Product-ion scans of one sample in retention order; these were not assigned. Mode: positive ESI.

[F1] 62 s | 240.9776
86.9301:6|135.9452:6|162.9734:100|163.9799:11|167.0034:7|179.0060:5|180.9837:15|182.9764:5|194.9685:5|218.9826:6

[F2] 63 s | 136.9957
97.9942:100|99.9887:14|105.9772:7|106.9995:50|107.9883:6|110.0141:7|116.0051:56|116.9694:10|117.0009:17|118.0156:7

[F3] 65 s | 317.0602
134.9609:6|150.9518:6|162.9735:100|180.9848:16|182.9658:5|198.9863:6|200.9719:5|219.9793:5|240.9881:49|315.2287:8

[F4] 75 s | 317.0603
162.9733:100|163.9751:11|180.9828:24|236.9690:8|239.1675:6|240.9869:89|241.9917:6|258.9970:14|274.8666:7|315.2211:13

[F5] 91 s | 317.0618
162.9733:100|163.9782:12|180.9834:29|196.9603:7|204.0301:7|206.0448:7|235.0977:8|237.0823:7|240.9861:60|315.2241:16

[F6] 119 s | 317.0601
98.9971:8|162.9743:76|163.9779:10|180.9845:32|240.9883:100|241.9895:8|245.9395:9|246.0519:8|259.0003:12|315.2275:22

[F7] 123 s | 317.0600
100.0135:8|132.9591:8|162.9738:94|180.9837:37|199.9291:8|209.9799:8|233.0820:9|240.9874:100|258.9962:8|315.2254:25

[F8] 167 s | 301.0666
162.9767:84|178.0623:43|183.0252:52|197.9870:46|209.0499:53|223.9406:44|229.1435:52|240.1045:46|256.0764:59|299.0655:100

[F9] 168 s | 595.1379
271.0695:45|301.0789:50|315.0938:84|333.1060:100|334.1094:33|418.0961:50|420.1080:36|531.1492:70|549.1617:75|577.1514:46

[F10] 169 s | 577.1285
114.0543:10|299.0644:48|301.0787:100|315.1002:11|316.0947:19|333.0990:12|444.1307:18|461.1395:23|519.2448:9|575.3033:10

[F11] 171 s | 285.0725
107.0886:100|152.0812:81|164.0412:80|183.1149:81|208.0934:78|216.0654:92|245.1510:81|250.0329:86|257.0804:83|264.1224:89

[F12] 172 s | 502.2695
203.9964:66|225.1009:64|240.1035:100|275.1395:66|372.2048:70|468.2877:78|469.2856:69|486.2943:76|488.2682:72|500.3118:73

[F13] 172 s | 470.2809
197.0277:35|214.0886:42|242.1165:45|296.1662:45|298.1805:65|348.1974:65|357.2200:100|375.2288:37|421.2508:33|468.2385:36

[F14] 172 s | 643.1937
121.0642:8|231.0794:22|330.1346:8|333.1051:100|334.1053:45|335.1103:10|361.1319:12|362.1389:9|369.1171:9|380.1595:8

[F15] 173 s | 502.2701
214.0891:46|267.1941:47|283.1131:46|309.1992:46|389.2068:62|453.2896:64|460.2599:51|469.2968:76|485.2844:55|500.3008:100

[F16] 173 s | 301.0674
140.1417:45|147.0819:34|174.1273:40|209.1526:48|236.1665:49|251.1196:34|255.0200:41|263.7382:37|299.0631:100|299.0994:52

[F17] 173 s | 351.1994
149.0944:91|196.0455:91|216.0477:83|219.0977:80|262.0661:82|281.8762:100|300.2845:86|315.1540:88|330.1909:94|349.1638:91

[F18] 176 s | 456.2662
188.0714:16|216.1001:15|298.1805:57|299.1847:18|339.2063:45|357.2172:31|367.2033:14|410.2810:16|438.2739:100|454.3022:19

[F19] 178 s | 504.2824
241.1337:39|258.1118:41|315.1986:39|357.2460:42|391.2190:34|468.2879:41|484.2762:53|486.2948:58|487.2839:36|502.2941:100

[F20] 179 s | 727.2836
262.1052:13|343.1264:14|375.1532:100|376.1562:22

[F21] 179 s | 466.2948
157.1038:20|213.1651:20|298.1837:33|337.2521:57|339.2067:21|357.2166:83|412.2833:100|413.2872:46|430.2956:70|431.3002:34

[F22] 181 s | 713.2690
262.1055:9|343.1263:10|361.1361:12|375.1537:100|376.1568:26

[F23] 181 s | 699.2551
248.0861:10|343.1289:16|346.1263:18|347.1274:13|361.1371:91|362.1413:10|375.1521:100|376.1513:17|377.1486:12|586.2533:15

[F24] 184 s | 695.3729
229.0787:9|251.0947:11|262.1054:11|343.1314:16|349.1718:10|367.1353:10|367.1795:40|368.1798:9|375.1522:100|405.1609:15

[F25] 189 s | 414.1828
243.0828:58|264.0863:50|269.1947:50|335.2135:80|337.1240:53|362.1383:84|397.2436:63|400.7639:50|411.2878:100|412.2953:51

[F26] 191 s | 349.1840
151.0739:12|153.1332:10|172.1129:29|173.1133:11|174.1276:15|202.1230:100|203.1264:13|310.1463:10|347.1852:22|347.2530:15

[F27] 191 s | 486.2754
205.1309:24|341.2590:34|365.2556:38|373.2473:25|383.2681:86|440.2876:26|460.3126:100|468.2875:28|470.3022:51|484.2800:28

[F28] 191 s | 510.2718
314.0876:18|337.2228:23|461.2375:19|464.2847:27|490.2661:22|492.2944:26|493.2821:20|495.2615:18|507.3043:19|508.2752:100

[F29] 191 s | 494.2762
262.0948:56|279.9546:52|296.0870:49|365.1508:49|386.2115:46|387.1723:67|417.2269:75|436.2615:45|492.2437:70|492.2862:100

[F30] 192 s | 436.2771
239.1583:55|352.1981:70|353.2177:55|355.2198:61|366.1631:53|367.2283:100|368.2313:58|369.2452:58|410.2830:58|412.2863:52

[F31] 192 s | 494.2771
114.0554:34|119.0817:37|149.0262:35|226.1404:42|283.1837:34|359.1557:34|451.2694:35|453.1823:42|492.2412:63|492.2823:100

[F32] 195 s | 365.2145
171.1070:5|218.0145:5|254.1406:9|256.0948:5|275.1050:6|308.1507:6|324.6605:6|347.2184:5|362.2244:6|363.2152:100

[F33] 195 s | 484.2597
205.1333:28|328.2018:21|341.2579:100|440.2873:24|442.3011:22|450.2665:22|458.2969:40|460.3144:45|468.2847:63|470.2971:40

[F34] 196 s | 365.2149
254.1369:5|259.1294:4|264.1382:4|289.1748:5|326.1538:4|362.2284:5|363.2148:100

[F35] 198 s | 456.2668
260.1748:13|313.2164:15|340.2014:12|352.2393:14|410.2798:27|412.2965:17|422.2805:24|428.2918:100|429.2933:34|438.2745:14

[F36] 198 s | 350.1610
105.0706:41|172.1137:46|276.1395:92|290.1772:53|291.1973:37|302.1517:54|320.1588:59|332.1579:46|347.1837:100|348.1897:96

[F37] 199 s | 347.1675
122.8774:21|144.0788:34|145.0998:20|163.1197:22|198.0944:21|262.0531:22|276.1391:95|292.1691:27|304.0575:20|345.2387:100

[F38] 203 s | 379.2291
152.0344:20|233.9854:24|264.0981:19|265.0154:23|271.0265:18|301.0767:22|335.0830:21|352.1038:100|354.1026:78|377.2326:23

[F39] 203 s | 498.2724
140.0668:100|239.1203:92|241.1321:89|257.1322:92|348.2459:72|367.1934:82|418.7500:70|456.2888:70|468.2823:85|496.3649:100

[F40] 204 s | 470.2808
239.1171:19|311.2113:27|365.2590:51|424.2880:19|442.3035:100|444.3220:25|452.2812:40|454.3049:24|455.3287:19|468.2870:20

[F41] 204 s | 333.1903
115.0553:8|135.0857:10|179.9642:12|193.1360:8|229.1160:9|269.7340:10|297.0742:9|315.1980:10|331.1472:11|331.1891:100

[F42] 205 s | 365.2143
163.0706:21|201.0592:26|233.1469:25|237.1532:24|289.1804:43|307.1839:43|348.2133:23|356.6896:20|363.2146:100|363.2447:60

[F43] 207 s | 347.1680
105.0715:87|149.0504:60|169.0903:65|185.1335:62|192.1139:59|230.1713:60|279.2623:66|314.1826:68|319.1849:73|345.2406:100

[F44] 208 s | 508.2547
249.1022:50|331.1511:40|391.1777:32|474.2301:72|474.2695:36|476.2422:67|490.2764:39|506.2591:100|506.3215:40|506.3680:40

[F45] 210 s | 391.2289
131.9605:52|149.0991:60|185.1309:52|259.0878:51|275.2011:73|298.1246:57|349.1641:59|350.2355:75|351.2307:58|389.2289:100

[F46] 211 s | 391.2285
105.0689:51|167.0757:50|227.1476:53|275.2000:77|293.2238:100|321.1853:57|345.1339:51|355.1799:44|376.0933:46|389.2267:84

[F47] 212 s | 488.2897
241.1304:33|329.2260:29|341.2587:100|342.2586:42|383.2697:34|458.3011:47|460.3163:49|468.2854:31|470.2961:30|486.2943:31

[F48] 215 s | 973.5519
280.9780:9|378.2069:7|476.2922:9|484.2776:13|498.2917:100|499.2972:29|501.2054:9|514.9993:7|616.3414:8|726.2555:8

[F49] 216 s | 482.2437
140.0732:54|316.1653:40|325.1933:93|349.1862:47|367.1992:70|440.2906:100|456.2917:38|458.2936:50|464.2585:48|468.2847:76

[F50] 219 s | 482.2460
175.0871:67|187.0858:69|213.1004:82|229.0992:60|243.1141:70|332.1569:63|410.2148:97|427.2515:64|456.2829:100|466.2681:89

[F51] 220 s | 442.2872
215.1640:9|314.1854:13|394.2830:28|395.2891:13|396.2969:12|412.3039:19|413.3013:10|414.3110:100|415.3131:24|422.2819:10

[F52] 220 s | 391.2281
121.0620:75|127.8507:73|183.1032:71|216.0975:77|267.1389:73|295.2269:100|330.2250:67|331.1916:68|357.2017:87|389.2157:95

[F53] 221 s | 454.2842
297.1970:32|321.1976:16|339.2057:22|408.3038:20|424.2931:21|426.3130:100|427.3166:38|436.2574:15|436.2944:29|452.2917:18

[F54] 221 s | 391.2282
115.0555:51|140.0341:51|140.1424:46|197.0865:45|227.1776:49|305.1380:48|314.1412:45|333.1465:52|352.7025:48|357.2056:100

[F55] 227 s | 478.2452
127.1105:14|150.0905:14|164.1069:81|318.2095:35|346.2014:55|360.2141:21|393.2607:16|459.2817:35|460.2928:20|476.2888:100

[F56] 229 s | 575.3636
251.0961:5|275.2022:5|293.1403:5|349.1682:7|367.1792:27|368.1852:9|390.2523:100|390.7547:56|391.2579:13|391.7513:7

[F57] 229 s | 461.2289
163.0944:7|164.1055:21|268.0829:7|337.1794:7|346.2030:9|387.1455:7|393.2604:100|394.2625:30|458.7487:7|459.2766:22

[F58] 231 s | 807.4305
393.2604:15|394.2638:5|437.1930:100|438.1974:24|439.2011:4|498.2865:4

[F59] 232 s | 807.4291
393.2604:15|437.1935:100|438.1977:27|439.1967:6|494.2954:4|498.2958:11|499.3004:5

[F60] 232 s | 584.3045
97.1015:21|114.1264:21|186.0962:20|210.0897:21|311.1882:23|448.7704:20|455.2268:21|460.2596:23|524.3094:100|525.3101:63

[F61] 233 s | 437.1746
161.1333:34|265.1761:48|320.2140:35|335.2567:35|349.2607:67|391.2741:35|394.2871:43|408.3011:100|409.3012:38|412.3000:34

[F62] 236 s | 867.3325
437.1917:7|438.1965:4|453.1677:100|454.1698:38|455.1671:13|456.1747:7

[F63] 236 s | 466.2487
200.1292:16|205.1335:21|341.2603:72|354.2178:41|368.2384:21|408.3008:39|424.2941:51|425.2768:18|436.2949:60|442.3065:100

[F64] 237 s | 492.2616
150.0917:38|332.2191:33|360.2188:100|361.2198:23|460.2577:37|473.2956:30|474.2820:17|489.3038:54|490.2607:19|490.3005:18

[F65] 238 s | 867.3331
437.1974:6|453.1682:100|454.1727:18|455.1707:14

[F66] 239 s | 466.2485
173.0705:21|205.1353:40|341.2592:76|354.2165:28|367.2385:20|368.2345:43|424.2880:25|425.2790:25|438.2701:23|442.3053:100

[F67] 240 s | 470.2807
205.1336:12|247.1451:12|341.2586:44|383.2716:15|426.3100:22|436.2940:12|442.3058:100|443.3087:30|444.3198:11|454.3062:32

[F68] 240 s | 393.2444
105.0695:67|127.0575:62|165.1236:76|166.0070:61|175.0343:64|214.9258:59|303.6757:62|314.6982:65|349.2197:66|391.2472:100

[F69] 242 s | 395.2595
150.0243:5|189.1386:5|229.0983:5|257.0869:5|348.6886:5|353.2213:5|359.2209:9|370.1005:5|393.1718:8|393.2606:100

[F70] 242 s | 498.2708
175.0907:25|181.1106:28|223.1343:23|235.1288:23|255.1060:25|266.7618:28|271.1548:23|344.1932:100|409.2192:23|496.3545:24

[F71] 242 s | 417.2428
119.0848:100|171.0841:38|238.0521:38|255.0679:38|259.9796:45|304.1931:38|388.0743:48|392.0874:45|393.1836:39|415.2449:63

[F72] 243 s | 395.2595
359.2166:8|393.2607:100

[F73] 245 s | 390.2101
126.0524:33|149.0265:36|164.1032:30|215.1653:43|254.1779:100|277.2154:43|314.1728:34|337.2709:36|342.2402:34|369.1949:60

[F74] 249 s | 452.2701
199.1237:19|223.1240:30|316.1657:21|393.2562:25|408.3018:68|424.2958:37|425.2980:22|426.3120:100|427.3177:41|428.2847:21

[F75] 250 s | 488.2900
150.0943:51|251.1261:34|278.2159:34|311.2135:96|312.2150:68|329.2599:50|458.3111:43|460.3163:100|461.3195:41|486.3009:69

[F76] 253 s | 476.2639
164.1066:17|346.1941:12|380.2048:8|381.2288:9|412.2285:8|459.2836:22|459.3391:9|473.2537:10|473.3178:9|474.2719:100

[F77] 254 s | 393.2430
119.0494:11|134.0654:7|136.0747:27|255.0933:8|316.8984:7|342.2418:100|343.2425:24|374.2715:16|375.2787:11|391.2385:8

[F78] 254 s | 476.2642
164.1007:7|192.0592:6|320.2231:6|333.1319:6|391.1815:8|421.1332:6|450.2800:6|458.1748:6|474.2729:100|474.3369:6

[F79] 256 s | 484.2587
298.1534:13|325.1895:16|329.2578:33|370.2129:26|373.2134:14|452.2856:19|460.3162:100|468.2869:44|469.2862:11|470.3047:12

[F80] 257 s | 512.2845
192.1119:31|216.0014:27|306.1750:30|357.0103:27|370.2555:29|371.2351:35|382.0608:27|411.2674:29|471.2686:28|510.2923:100

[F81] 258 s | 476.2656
164.1090:8|167.1377:11|181.0681:7|214.1074:7|222.1340:8|234.1019:8|261.0240:8|266.1288:8|427.2198:8|474.2726:100

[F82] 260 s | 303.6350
121.0650:100|134.9820:28|159.0234:26|220.0654:27|252.0661:26|255.1317:29|262.1439:41|274.1468:67|275.8252:28|283.1529:40

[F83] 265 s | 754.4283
418.2305:10|465.7331:5|508.7193:5|509.2281:7|509.3003:100|509.8021:73|510.3033:43|510.8017:15|512.3088:7|513.3215:7

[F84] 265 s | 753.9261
509.3032:100|509.8036:73|510.3047:19|510.8030:5|511.7916:4

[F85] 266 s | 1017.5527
346.1428:5|509.8038:8|512.3126:34|513.3126:5|524.3180:5|526.3201:9|528.2836:100|529.2881:32|530.2904:13|546.2786:5

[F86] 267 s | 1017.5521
372.1344:6|512.3087:25|513.3143:13|526.2385:4|526.3228:7|528.2826:100|529.2855:51|530.2834:11|531.2862:6|546.2839:5

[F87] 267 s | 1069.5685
512.3092:100|513.3104:41|529.2771:4|534.2942:10|580.2958:15|581.2924:7|582.3005:5

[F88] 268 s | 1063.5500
512.3109:100|513.3083:18|528.2733:65|529.2785:19|530.2793:19|546.2784:37|574.2834:40|580.2921:30|1017.6015:36|1018.6010:30

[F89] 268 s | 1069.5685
352.1600:5|509.2996:4|512.3094:100|513.3135:29|514.3107:12|534.2863:5|535.2903:5|575.2956:5|580.2979:24|581.3033:5

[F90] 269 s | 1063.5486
392.1481:15|512.3104:100|528.2747:52|529.2784:20|546.2826:38|547.2824:15|574.2792:40|575.2807:25|1017.5966:46|1018.5896:22

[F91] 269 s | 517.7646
164.1047:11|220.0456:6|253.0231:7|346.2359:6|358.1653:6|374.1754:6|426.2292:6|513.3096:8|514.3148:100|515.3180:55

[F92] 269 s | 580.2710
121.0643:4|276.1182:5|352.1758:5|368.2156:5|512.3082:100|513.3116:34|514.3162:12|534.2806:10|536.2568:4|562.3273:6

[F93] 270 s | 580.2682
164.0719:4|164.1074:10|164.1280:4|214.1216:5|283.1542:5|512.3085:100|513.3137:29|514.3135:8|535.2962:4|576.2777:5

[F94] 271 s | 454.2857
353.2609:33|408.2985:100|409.3001:42|424.2951:29|426.3117:74|428.3278:47|429.3295:25|436.2943:88|437.2993:30|452.2909:25

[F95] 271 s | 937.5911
164.1072:7|437.2024:5|448.3143:43|449.3109:9|450.3155:7|512.3081:100|512.3831:5|513.3130:24|514.3113:12|711.7314:5

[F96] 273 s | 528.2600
223.1551:18|225.1365:19|316.1726:21|330.1529:20|341.2151:20|344.1945:38|395.2740:20|511.3124:19|525.3668:23|526.3282:100

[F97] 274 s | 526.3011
256.0668:35|344.1925:100|345.1958:34|357.0136:37|359.2431:39|388.2193:32|390.2319:35|396.2100:31|466.1366:31|481.2700:32

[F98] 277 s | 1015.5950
364.7068:5|500.4312:5|512.3082:100|513.3080:35|514.3082:7|526.3271:19|527.3324:11|528.2788:23|529.2811:13|546.2845:8

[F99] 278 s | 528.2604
164.1054:4|344.1981:12|526.3260:100

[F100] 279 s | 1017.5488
360.1600:5|512.3072:100|513.3102:30|526.3199:14|528.2790:38|529.2805:13|530.2779:5|534.2850:4|546.2861:10|849.4816:6

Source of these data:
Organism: Cyanobacteria
Instrument: maXis
Preparation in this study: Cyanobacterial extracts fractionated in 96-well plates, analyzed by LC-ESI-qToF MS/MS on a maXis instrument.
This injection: method: LC-ESI-qToF MS/MS, maXis
Data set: Cyanobacteria
